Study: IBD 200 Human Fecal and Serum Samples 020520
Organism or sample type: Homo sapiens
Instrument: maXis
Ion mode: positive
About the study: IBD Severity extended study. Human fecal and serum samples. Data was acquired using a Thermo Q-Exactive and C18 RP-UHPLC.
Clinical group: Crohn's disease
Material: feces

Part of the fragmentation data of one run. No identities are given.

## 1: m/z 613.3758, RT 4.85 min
Product m/z	Height
486.2586	7
316.1260	4
305.1843	12
304.1736	3
303.1766	3
181.1041	14
180.1004	100
126.0911	7
124.0807	4

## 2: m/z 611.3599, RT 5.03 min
Product m/z	Height
609.3565	7
609.2784	5
608.3306	5
484.2411	9
323.1494	6
295.1652	7
294.1884	21
293.1856	100
291.1685	13
275.1762	37
274.1574	6
231.1032	5
180.1027	12
169.1068	7
168.1790	5
168.1017	87
167.0888	18
166.0851	42
151.0956	5
150.0898	31
148.0731	5
126.0937	6
108.0800	8

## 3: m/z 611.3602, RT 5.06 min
Product m/z	Height
609.3496	5
609.2155	4
496.0303	4
309.1270	5
294.1937	17
293.1844	84
276.1729	9
275.1748	38
180.1008	15
169.1046	15
168.1015	100
166.0838	18
150.0905	23
148.0754	12
124.0867	4
108.0813	7

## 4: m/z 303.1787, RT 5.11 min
Product m/z	Height
273.1195	9
244.1483	11
243.1481	100
230.1396	15
229.1305	10
228.1255	24
227.1197	14
216.1184	10
215.1523	13
215.1166	43
214.1089	12
213.1021	9
200.0947	14
199.1306	9
199.0896	12
187.1212	11
184.1114	9
180.1005	9
166.0868	16
164.1058	8
149.0619	9
148.0768	16
138.0901	16
124.0745	16
123.0430	30
121.0893	10
120.0789	12
112.0731	8

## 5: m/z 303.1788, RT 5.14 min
Product m/z	Height
244.1514	20
243.1477	100
230.1394	18
229.1331	36
227.1180	20
226.1208	13
216.1235	8
215.1189	57
214.1041	14
213.1036	11
212.1007	11
202.1175	9
199.0910	9
187.1231	11
186.1185	9
180.1024	12
179.1304	9
178.1199	9
166.0868	8
164.1076	14
148.0744	10
138.0896	20
131.0480	9
124.0755	19
123.0432	94
112.0742	39
108.0816	11
69.0696	12

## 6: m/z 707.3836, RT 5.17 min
Product m/z	Height
705.3528	17
644.0137	13
596.3693	15
595.3503	47
593.3346	12
584.2842	31
583.2820	28
582.2824	100
580.2672	47
568.2898	12
564.2676	26
522.2667	13
520.2443	12
470.2683	13
457.1912	31
455.1870	12
439.1806	21
421.1779	13
418.9543	12
398.1815	13
343.1677	17
169.0500	25

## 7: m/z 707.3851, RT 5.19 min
Product m/z	Height
705.3533	81
704.3209	24
691.3792	19
689.3579	35
644.0162	28
595.3511	47
582.2808	100
580.2646	63
565.2776	55
564.2710	48
546.2676	18
536.2789	24
490.2362	20
458.2098	31
457.1939	70
456.1801	34
455.1989	25
439.1867	63
343.1703	19
290.0982	37
285.1537	19
269.9547	24
177.1143	29

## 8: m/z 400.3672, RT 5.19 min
Product m/z	Height
398.3423	100
193.1197	15
177.0891	10
159.1193	12

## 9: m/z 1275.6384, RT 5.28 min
Product m/z	Height
777.4834	6
633.3990	12
615.3943	7
601.4215	6
597.3779	5
458.3804	6
457.3642	14
441.3698	8
439.3579	12
421.3479	12
332.1083	23
331.1028	100
271.0824	14
211.0629	5
170.0641	8
169.0492	35
109.0260	6

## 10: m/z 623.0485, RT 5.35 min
Product m/z	Height
559.0181	5
558.0179	35
541.0084	15
540.0053	100
477.9890	40
475.9939	22
457.9812	5
455.9893	20
415.9712	15
413.9770	10
393.9710	19
351.9594	7
331.9533	7
329.9591	5

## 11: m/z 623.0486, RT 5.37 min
Product m/z	Height
558.0176	30
541.0098	14
540.0069	100
478.9835	5
477.9879	36
475.9937	19
457.9814	8
455.9881	15
415.9736	13
413.9768	14
393.9704	22
353.9571	5
351.9594	7
331.9523	7
289.9415	5

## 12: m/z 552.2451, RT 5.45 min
Product m/z	Height
549.2198	5
530.2225	18
529.2177	64
513.2158	6
512.2061	23
511.2027	100
495.1906	13
494.1962	22
493.1949	57
490.0344	7
431.2478	16
414.2379	13
413.2403	71
411.2196	6
401.0981	6
396.2281	21
395.2258	79
386.0994	6
349.0663	7
271.1117	6
265.1090	5
229.1943	9
161.1315	7
149.1288	6
147.1166	7
123.0379	7
107.0859	8
79.0541	5

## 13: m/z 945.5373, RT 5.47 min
Product m/z	Height
847.4383	5
798.4829	7
749.5746	5
635.4149	7
601.4010	7
599.3919	18
443.3853	8
442.3760	21
441.3756	52
424.3712	8
423.3600	39
397.2891	5
376.2979	11
375.2901	9
358.2816	26
357.2780	100
340.2698	5
339.0816	5
221.1880	6
205.1908	7
193.1531	5
177.1621	7
161.1364	8
141.0210	8

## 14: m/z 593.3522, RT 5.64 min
Product m/z	Height
470.2694	6
345.1748	4
344.1623	4
343.1634	14
304.1681	8
303.1703	47
181.1051	7
180.1008	100

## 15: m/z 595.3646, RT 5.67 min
Product m/z	Height
470.2647	5
305.1840	4
304.1716	5
303.1685	28
181.1048	12
180.1013	100
124.0748	2

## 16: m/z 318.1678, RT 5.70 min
Product m/z	Height
242.0692	12
225.0632	6
224.0636	12
222.0409	8
207.0503	6
206.0491	51
181.1043	17
180.1007	100
121.0906	6
99.0448	7
84.9629	5

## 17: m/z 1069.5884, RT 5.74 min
Product m/z	Height
761.4510	5
743.4365	7
725.4324	5
599.3959	14
585.4135	4
581.3832	9
568.4040	11
567.4050	27
549.3939	5
442.3766	5
441.3693	11
425.3716	6
424.3644	35
423.3619	100
406.3591	4
405.3509	21
365.3203	3
323.0975	3
305.0837	6
287.0770	4
217.1978	7
203.1805	7
159.0272	4
147.0648	7
145.0487	24
141.0187	4
129.0528	5
127.0386	8

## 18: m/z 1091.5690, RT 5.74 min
Product m/z	Height
617.3353	49
145.0517	100

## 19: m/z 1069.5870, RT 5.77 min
Product m/z	Height
744.4506	4
743.4347	12
731.4689	5
725.4255	7
600.3955	3
599.3943	15
585.4075	6
582.3875	4
581.3872	9
568.4052	12
567.4046	35
550.3904	5
441.3737	7
425.3639	6
424.3658	34
423.3631	100
407.3734	3
406.3564	10
405.3543	15
323.0881	5
305.0860	7
217.1946	8
177.0345	4
163.0582	6
159.0301	5
147.0635	6
145.0479	51
127.0386	6

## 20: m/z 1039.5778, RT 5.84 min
Product m/z	Height
725.4180	4
617.4128	4
600.3889	7
599.3914	10
585.4144	5
581.3843	10
568.4069	13
567.4042	29
550.3925	3
549.3951	3
441.3718	10
425.3726	5
424.3661	34
423.3625	100
406.3589	4
405.3504	23
323.0972	6
279.1080	3
273.0584	3
227.1837	4
217.1959	6
203.1794	5
177.0380	4
147.0665	7
145.0487	31
141.0200	3
129.0530	4
127.0388	8

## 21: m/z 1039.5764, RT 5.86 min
Product m/z	Height
761.4548	5
726.4345	5
644.0114	8
600.4065	7
599.3922	9
582.4003	5
581.3804	15
569.4108	6
567.4036	37
550.3992	6
441.3740	8
425.3677	8
424.3657	40
423.3616	100
415.2864	9
406.3556	8
405.3539	28
279.1062	7
243.2083	6
225.0673	5
217.1966	5
189.1647	5
187.0535	5
177.0410	5
145.0490	35
129.0530	7
127.0382	6
101.0229	4

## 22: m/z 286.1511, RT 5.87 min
Product m/z	Height
202.0574	13
201.0535	100
173.0582	7
172.0474	6
171.0432	28
159.0441	19
151.0965	4
144.0534	3
143.0480	50
135.0434	68
134.0952	4
131.0487	10
115.0539	81
103.0512	3
86.0965	3

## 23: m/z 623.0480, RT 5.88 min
Product m/z	Height
558.0167	31
541.0084	10
540.0056	100
478.9936	5
477.9906	36
475.9941	20
457.9873	4
455.9882	17
415.9709	12
413.9774	10
395.9664	4
393.9703	20
353.9561	5
351.9581	4
333.9478	5
331.9523	12
289.9418	5

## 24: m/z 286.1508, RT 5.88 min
Product m/z	Height
202.0576	10
201.0543	100
173.0599	11
171.0438	54
160.0441	3
159.0425	18
155.0584	2
151.1005	4
150.0897	3
144.0518	13
143.0487	47
136.0461	7
135.1106	2
135.0432	62
131.0480	3
117.0710	5
116.0574	12
115.0531	89
112.0737	3
103.0543	3
86.0939	3
84.0793	2
81.0587	3
69.0695	5

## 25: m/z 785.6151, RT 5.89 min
Product m/z	Height
391.2827	2
376.2955	3
375.2863	7
374.2821	3
373.2743	7
359.2874	5
358.2805	24
357.2786	100
356.2670	3
355.2640	7
340.2729	5
339.2698	14
221.1570	2

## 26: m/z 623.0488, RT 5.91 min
Product m/z	Height
558.0173	40
541.0082	11
540.0060	100
477.9880	34
475.9929	16
455.9892	19
415.9716	13
413.9771	16
393.9745	17
351.9600	6
349.9593	4
331.9540	6

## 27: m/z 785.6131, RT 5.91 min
Product m/z	Height
391.2787	3
376.2912	3
375.2863	13
374.2862	2
373.2744	2
359.2826	5
358.2818	21
357.2775	100
355.2652	5
340.2707	2
339.2692	15
321.2591	2
221.1528	2
219.1704	2
189.1617	3
175.1428	2

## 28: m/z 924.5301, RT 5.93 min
Product m/z	Height
599.3887	9
581.3868	5
568.4094	7
567.4044	16
549.3902	4
429.2372	3
426.3740	3
425.3703	9
424.3658	29
423.4465	4
423.3623	100
406.3573	6
405.3519	23
246.1863	3
217.1966	7
205.1554	4
201.1620	3
193.1588	6
177.1650	4
177.0412	6
175.1495	3
159.0267	6
145.0495	35
141.0180	5
135.1161	4
127.0383	7
91.0405	4
85.0283	3

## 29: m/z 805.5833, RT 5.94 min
Product m/z	Height
416.2889	5
415.2804	14
414.2685	31
413.2661	100

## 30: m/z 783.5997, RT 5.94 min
Product m/z	Height
780.7388	4
437.1877	4
413.2628	4
393.2928	4
392.2853	29
391.2848	61
375.2719	3
374.2737	23
373.2749	100
357.2758	20
356.2657	22
355.2624	40
337.2500	11
327.2686	3
309.2578	22
253.1940	3
229.1602	4
